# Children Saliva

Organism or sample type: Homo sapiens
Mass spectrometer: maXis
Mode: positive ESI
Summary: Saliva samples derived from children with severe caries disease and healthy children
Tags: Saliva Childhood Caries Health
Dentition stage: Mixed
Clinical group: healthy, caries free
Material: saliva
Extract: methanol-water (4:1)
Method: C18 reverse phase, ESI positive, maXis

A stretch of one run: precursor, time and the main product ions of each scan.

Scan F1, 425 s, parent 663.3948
100.0773 131
212.9697 162
265.0688 132
291.8401 34
300.9290 101
303.2292 77
341.0007 47
341.2335 90
343.1898 999
344.1987 154
345.1956 92
345.2432 34
347.2598 94
378.8725 82
379.1899 67
382.8203 74
384.2130 107
391.7741 17
401.3077 61
407.2847 60
516.3203 152
521.4039 99
563.5325 165
566.3014 107
589.7153 75
620.2795 23
621.9654 92
625.4089 108
644.5810 57
660.4214 98
661.2802 67
661.4542 90

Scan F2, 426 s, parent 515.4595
121.0916 36
124.1369 37
139.0079 59
184.0698 60
192.2073 46
193.0773 41
193.1193 52
210.1467 35
219.1736 77
223.0535 46
236.1615 27
315.2980 22
331.2941 32
361.3242 29
376.3137 59
377.2757 43
377.3410 38
387.1883 36
413.0384 26
415.1467 24
442.2431 57
442.3636 226
443.3663 27
444.3873 31
445.3819 49
453.1708 31
455.7814 27
470.2719 30
470.3801 43
476.3968 26
491.2204 37
493.2078 25
513.1249 44
513.2977 32
513.4443 30
515.4563 999

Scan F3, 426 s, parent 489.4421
99.0815 55
123.1148 131
155.1437 59
187.1666 47
196.8667 30
215.1300 30
221.1553 38
222.1483 50
283.1774 47
290.1905 57
301.8576 65
302.9868 43
305.2912 31
329.1870 29
341.2127 31
350.3010 29
352.3111 38
371.3557 51
373.3903 43
379.2881 55
388.1990 50
397.2146 29
410.1259 44
415.1094 32
416.3473 121
417.3633 48
425.3246 43
434.4000 24
445.2872 27
449.2772 47
469.3283 29
472.3173 43
473.3376 48
473.4648 36
487.3076 270
489.4430 999

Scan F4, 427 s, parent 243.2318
89.0592 160
99.1231 148
101.0576 130
107.0872 50
115.0725 155
177.1643 135
203.1231 155
205.1796 166
208.2180 119
224.2074 186
243.2345 999

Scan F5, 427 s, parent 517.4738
123.1162 106
124.1184 23
135.0775 24
164.0736 30
177.0907 24
203.9965 19
239.1183 24
251.2063 32
254.0495 29
263.1955 23
277.9974 21
299.2530 18
302.8685 20
305.3396 21
335.2412 25
339.2159 29
376.3205 52
377.3206 20
378.3290 27
393.2970 22
413.1357 20
422.0998 23
442.2470 27
442.3656 121
443.3745 38
444.3779 111
446.3701 25
450.3457 20
460.1681 28
479.1799 30
481.4179 21
485.3487 18
500.3751 24
515.2970 36
515.4572 397
517.4735 999

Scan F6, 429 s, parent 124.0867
97.0667 162
124.0850 999

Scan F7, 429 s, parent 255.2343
77.0065 275
95.0870 265
99.1144 462
107.0817 255
131.9935 440
154.1310 275
158.9832 265
167.9888 233
171.1719 116
189.9983 650
191.0882 359
191.1121 120
191.1594 145
191.9896 430
195.2458 81
196.1716 327
208.0117 200
210.0055 204
212.2325 242
237.2241 178
238.2274 249
239.2407 999
248.9728 278
255.2339 317

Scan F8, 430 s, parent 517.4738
97.0680 23
123.1169 208
124.1159 21
160.9776 17
164.0738 51
184.0726 42
189.0081 26
207.1105 15
223.0983 20
249.1494 17
262.8662 34
273.1121 21
278.3077 19
284.0825 31
301.0497 21
301.2950 22
368.9734 20
377.3199 21
378.3346 44
388.2133 29
401.3023 23
442.1475 16
442.3624 149
443.3698 82
444.3794 132
445.3822 35
457.2220 15
472.1711 27
473.3164 27
476.2874 17
496.2801 34
513.7225 15
514.4336 17
515.3384 49
515.4568 405
517.4678 999

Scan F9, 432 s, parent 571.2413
160.0301 29
173.0141 32
187.0136 48
189.0154 22
227.0406 67
258.0036 33
260.0178 86
266.9656 26
288.0167 211
289.2097 28
291.0267 27
291.1944 29
291.2308 41
304.0099 999
304.2652 33
305.0128 117
305.2555 27
306.0050 95
307.0515 21
313.0114 37
331.0205 260
332.0146 56
333.0165 22
401.1394 21
434.8205 38
463.3376 27
472.1976 206
473.1895 44
474.2052 34
499.1538 32
499.2089 585
500.2130 141
501.2061 66
502.2012 28
529.2231 22
571.2431 30

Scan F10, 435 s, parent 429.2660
158.9839 37
169.1737 46
174.9496 50
223.2053 46
230.0774 53
308.3098 48
325.0553 49
327.2275 35
368.2187 76
382.8924 23
384.2492 55
387.2784 55
411.2705 40
411.3070 55
421.8583 23
426.2908 47
427.2521 110
427.2734 97
427.3385 95
429.2618 999

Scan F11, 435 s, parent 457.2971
99.1191 208
130.0479 47
149.0999 237
151.0057 171
158.9718 124
159.0988 187
192.0427 203
205.0607 316
217.0985 177
227.1141 227
246.9138 150
271.1452 127
291.0735 237
294.8627 69
313.2767 119
329.1743 999
330.1955 232
330.8611 53
335.1263 240
343.0178 111
380.0609 76
381.2626 140
387.2354 198
398.2915 192
403.2596 227
427.2174 198
429.2260 261
435.3085 224
437.3096 221
440.1723 105
445.3214 221
455.2500 285
455.3615 163
457.3021 825

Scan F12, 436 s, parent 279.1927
90.9731 65
93.0716 74
99.9788 72
109.1003 94
114.0915 83
123.1211 78
149.0240 85
150.0537 114
167.1825 139
177.1619 147
181.0368 113
195.1770 85
195.9805 96
213.9194 62
223.1463 21
225.1854 96
263.2463 85
265.2502 202
273.1401 74
277.1699 118
277.2152 358
279.1916 999

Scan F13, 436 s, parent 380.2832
97.0964 63
101.0051 102
110.1041 77
120.9952 585
122.9876 116
124.0337 68
139.0010 81
163.0048 20
167.0909 58
167.1809 123
173.0124 62
174.9877 60
175.0458 70
177.0643 74
193.0040 68
207.0335 132
215.8875 23
221.1839 65
221.2215 27
267.8059 39
289.1774 67
307.1911 999
308.1989 126
321.2117 35
335.1684 97
335.2348 53
362.2662 65
363.2612 227
363.3275 113
364.2649 60
365.2367 58
380.2850 975

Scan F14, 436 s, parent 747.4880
77.0045 37
120.9943 38
193.1247 25
195.1464 63
207.0953 32
212.0610 42
236.9883 33
240.0150 37
243.1563 30
293.9839 27
321.1196 26
329.1747 225
330.1689 31
331.1637 24
381.2757 32
383.2209 116
383.2714 27
385.2377 999
386.2365 252
387.2473 75
388.2537 71
389.2305 28
390.2598 35
390.9131 25
393.2668 36
409.1729 28
410.1840 26
414.1981 25
426.2589 30
463.2699 37
468.2751 49
494.0476 32
525.5050 25
535.8525 40
608.3672 26
671.2847 36

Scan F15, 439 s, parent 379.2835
109.0980 309
116.0552 658
154.9672 444
229.1869 611
289.1707 373
307.2204 745
317.2837 563
339.2305 444
376.3178 309
377.2606 999
377.3103 904
377.3540 127
379.2887 698

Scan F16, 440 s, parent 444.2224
85.0986 256
87.0382 299
123.1138 314
139.1111 207
157.1230 280
174.0273 289
177.1604 158
185.0268 356
187.0324 344
199.1285 192
219.1097 250
219.1467 189
246.1229 238
256.0257 192
261.1212 247
274.0348 600
276.0372 999
277.0305 216
288.1094 140
292.0486 183
294.0516 228
342.2499 152
361.2488 180
365.8872 228
368.2619 311
380.3284 189
383.2556 198
383.3369 177
389.3650 247
398.2462 146
401.2193 259
401.2695 198
428.3587 280
441.3313 356
442.3456 250
444.2247 268

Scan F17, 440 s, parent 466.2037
223.0667 98
223.0922 121
226.0253 86
229.9530 111
258.0428 91
287.1400 143
331.1691 29
353.1589 119
354.0616 145
363.2074 78
376.3138 70
383.2824 132
401.3035 57
406.9731 90
407.3146 134
421.1770 137
427.1805 31
427.4609 47
431.0269 47
435.8409 24
455.8211 24
457.0199 54
464.3059 155
464.3593 86
466.2028 999

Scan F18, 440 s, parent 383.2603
102.0620 67
110.8879 49
125.0337 213
195.1006 211
197.0762 273
256.1788 162
264.1935 139
268.0480 127
324.9935 172
325.2640 74
343.2729 134
363.3242 107
366.3437 123
380.6653 37
381.2106 306
381.2527 211
381.3284 313
383.2626 999

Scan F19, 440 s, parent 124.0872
123.0645 140
123.0915 88
123.9672 142
124.0350 107
124.0874 999
124.1146 29

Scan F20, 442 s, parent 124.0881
123.1166 92
124.0368 149
124.0874 999

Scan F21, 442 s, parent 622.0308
89.0563 65
101.0721 69
123.1107 49
163.9586 82
177.0201 61
183.2041 47
195.9880 55
211.2466 57
212.9173 63
228.9111 79
228.9716 39
229.9350 71
229.9647 60
243.9387 51
265.9352 59
295.1188 52
304.0585 81
310.0144 50
319.2129 57
331.9603 86
341.2325 39
350.9601 68
356.2620 81
379.1288 54
379.2805 94
394.9633 60
395.9560 50
424.2831 39
447.3304 66
455.9911 39
475.9827 51
515.3523 58
541.0085 110
562.0131 44
564.2552 59
622.0289 999

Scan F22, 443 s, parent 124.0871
115.9642 50
124.0870 999

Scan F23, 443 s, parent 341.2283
95.0848 169
97.0992 89
113.0645 284
118.0829 243
122.0997 255
138.1345 434
151.1473 262
155.0702 239
159.1145 217
161.0962 865
167.0274 255
177.0865 390
193.1539 137
216.0612 259
235.1673 811
249.1843 999
251.9533 89
275.1722 236
339.3337 268

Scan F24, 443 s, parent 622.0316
107.0824 73
215.1814 51
229.9252 95
254.9171 38
265.9510 35
269.9388 45
282.3297 36
291.9312 36
295.2548 49
307.2065 38
307.2340 59
319.2681 43
321.2094 45
321.2412 83
321.2717 50
322.2437 108
323.2344 51
325.2727 43
329.9638 41
330.7777 49
331.9431 94
350.2175 60
351.2276 69
367.2868 49
379.2747 45
415.9769 49
475.9825 57
477.9825 47
495.0598 47
512.9759 40
535.6946 63
540.0046 77
540.0267 92
619.5521 43
620.2345 47
622.0301 999

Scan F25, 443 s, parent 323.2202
97.0961 153
99.0802 121
107.9686 186
109.0622 184
111.0799 170
185.0070 256
211.2051 135
245.2318 232
262.2231 170
282.3203 132
285.2585 116
304.3105 130
305.9017 151
307.2517 165
308.1143 186
309.1057 58
321.2411 999
323.2196 314

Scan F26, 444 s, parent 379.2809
90.9744 265
95.0844 44
169.1602 280
181.1615 295
195.1377 335
203.0545 254
307.1957 265
321.2320 490
321.2795 490
334.1755 258
340.2349 254
341.2684 181
342.2523 177
355.2294 236
356.2311 295
359.2566 221
359.2914 214
361.3067 170
363.2659 247
376.0195 129
377.2617 431
379.2850 999

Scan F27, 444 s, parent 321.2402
85.0627 156
148.9821 267
176.1468 246
229.1918 109
245.2277 178
247.0487 148
257.2272 175
269.1861 64
307.1349 154
319.1306 143
319.2295 83
319.2618 122
321.2370 999

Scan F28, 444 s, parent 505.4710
123.1174 157
168.0997 38
172.0776 34
177.0889 39
184.8864 35
209.1104 41
257.2111 46
304.9759 37
305.2433 41
316.2003 39
343.2254 69
360.0213 38
363.2769 31
364.3197 90
366.3332 51
377.1812 50
385.2690 58
386.2753 34
386.3900 44
394.2942 62
404.3518 55
414.3884 35
416.9297 35
420.0027 37
430.3652 206
431.3672 170
432.3835 94
433.3833 57
436.8627 37
462.9975 34
469.3551 32
471.3520 152
484.3123 68
503.1996 54
503.4520 669
505.4700 999

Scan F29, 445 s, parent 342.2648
121.0018 148
155.0411 140
161.0925 554
162.1044 490
168.0374 433
177.0861 521
214.0854 570
228.1229 429
234.0407 309
235.1686 999
236.1578 301
247.2375 249
282.2752 377
288.2163 281
299.2705 437
301.0571 148
340.3979 598

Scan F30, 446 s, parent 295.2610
85.0999 166
95.0919 148
111.0441 138
192.0964 219
195.0906 175
202.1324 132
207.0293 144
229.8633 75
241.2172 197
251.0092 83
254.9379 191
277.2157 59
279.2816 110
295.2603 999

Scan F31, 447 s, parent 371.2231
102.9866 20
111.1186 38
120.9947 85
123.1189 50
185.0818 42
237.1865 38
267.0039 78
273.2570 55
281.0500 37
285.0065 137
293.1955 26
296.1889 24
313.2526 34
329.1711 94
331.1635 40
331.2151 58
333.2261 30
333.2958 14
353.2025 38
355.0711 137
355.2868 63
357.1340 36
369.2365 44
369.2772 30
369.3162 60
371.2228 999

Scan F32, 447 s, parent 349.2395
99.0311 144
102.9827 115
103.9823 128
120.9954 999
139.0026 113
140.9938 172
163.0387 146
166.9867 95
169.1992 168
184.0704 146
184.8935 160
190.0578 87
198.9977 134
210.9957 85
228.9898 67
289.1925 267
290.1904 97
292.2309 49
302.8175 136
304.2262 172
307.1429 231
307.1904 148
307.2312 85
307.6666 22
308.2006 122
311.2834 95
331.3016 126
332.2997 116
332.8912 178
333.1674 97
347.2888 229

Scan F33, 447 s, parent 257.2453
115.1101 149
145.1396 159
151.0684 118
163.1529 134
171.0721 166
173.9525 108
185.1461 158
198.9940 99
215.8851 110
217.8837 96
233.9335 166
234.8990 77
257.2451 999

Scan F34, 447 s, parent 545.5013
123.1165 148
126.1326 50
184.0720 54
204.1758 70
213.1494 47
218.0518 60
240.7598 22
246.2331 61
251.2808 33
252.1986 31
253.1982 65
254.1192 31
290.1851 63
295.2404 49
303.3051 36
305.3224 40
314.0870 40
353.1978 47
374.1133 45
377.2709 38
406.3571 39
415.3581 35
421.1353 25
444.9625 65
468.3793 35
470.3971 100
472.4101 192
473.4036 45
505.3372 61
514.1213 40
526.2476 51
528.4628 61
542.4492 29
543.3265 29
543.4919 594
545.5068 999

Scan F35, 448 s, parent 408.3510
123.1172 148
142.9376 137
172.9782 175
173.9970 160
183.0701 127
184.0753 999
185.0722 217
186.0766 97
195.1523 137
208.2023 107
233.1255 76
243.2133 166
248.2462 108
250.9465 127
264.2690 634
265.0584 95
268.2630 118
270.2771 186
312.1731 105
314.1312 72
351.2452 188
355.3136 192
367.1904 137
367.2284 61
371.3300 114
391.3573 97
399.3582 190
406.3387 122

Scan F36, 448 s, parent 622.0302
117.0883 50
141.1600 70
175.1417 145
187.1204 46
193.0227 47
205.9307 54
207.9514 45
228.9058 44
230.9320 40
234.9994 66
267.9420 39
269.9353 31
279.1839 50
288.9286 48
289.9455 34
291.9828 60
329.1774 39
331.9581 29
393.9766 62
398.9193 34
413.9698 74
415.9791 40
427.1891 32
437.2309 44
455.3025 39
457.0002 45
464.2545 57
476.9929 30
482.2139 54
516.2634 29
529.2042 33
540.9857 44
558.0140 78
586.4478 58
602.0188 37
622.0300 999

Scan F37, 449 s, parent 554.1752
207.0309 103
208.0418 29
223.0628 684
224.0651 145
225.0427 209
226.0568 31
248.9876 36
249.9879 42
250.9737 31
265.0188 71
266.9962 226
267.9977 189
269.9677 25
278.9806 31
281.0544 232
282.0477 75
283.0423 29
285.0094 233
287.0150 61
297.0815 224
298.0899 44
299.0650 324
300.0649 26
301.0558 37
315.0967 31
341.0211 38
355.0703 586
356.0693 213
357.0691 65
358.0739 26
371.0994 999
372.1012 302
373.0987 202
431.0812 28
446.1251 50
519.1341 25

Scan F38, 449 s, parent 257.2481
89.0540 38
95.0853 131
117.0905 133
117.1058 162
118.0997 158
145.1220 110
149.0402 156
167.1492 107
174.1642 118
185.1513 196
187.1739 183
192.1896 126
215.8888 162
216.1238 78
217.0452 158
217.8873 126
223.8730 145
235.8897 131
239.2318 154
257.2499 999

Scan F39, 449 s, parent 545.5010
84.0795 43
95.0885 72
123.1172 288
124.1080 63
174.9702 46
188.0913 53
190.0807 53
196.8660 56
228.1292 46
243.9674 43
265.1788 61
267.1740 56
287.0984 48
305.3318 64
317.2576 57
328.2757 48
329.1754 50
337.8048 70
355.3157 81
361.2837 43
374.0929 45
375.0891 46
379.2971 79
397.9984 63
404.4203 51
406.3674 101
409.2838 61
447.1722 47
454.4116 41
465.3570 42
470.3966 95
470.4560 53
471.4101 91
474.3801 61
543.4876 822
545.5062 999

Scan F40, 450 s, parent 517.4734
95.0821 11
123.1163 110
124.1164 17
139.1516 11
151.1462 12
196.1367 20
211.1355 14
250.1893 10
258.2490 17
261.1131 11
275.1086 13
281.0886 11
285.2372 10
294.2382 11
297.2536 12
299.0666 11
362.2375 11
378.3403 138
379.3395 16
380.3561 22
381.2757 10
400.3836 17
406.2203 12
409.2232 11
416.3804 11
444.3834 285
445.3857 67
446.4001 128
447.4117 15
448.2310 10
514.3730 20
515.1995 12
515.2594 28
515.3398 22
515.4671 28
517.4722 999
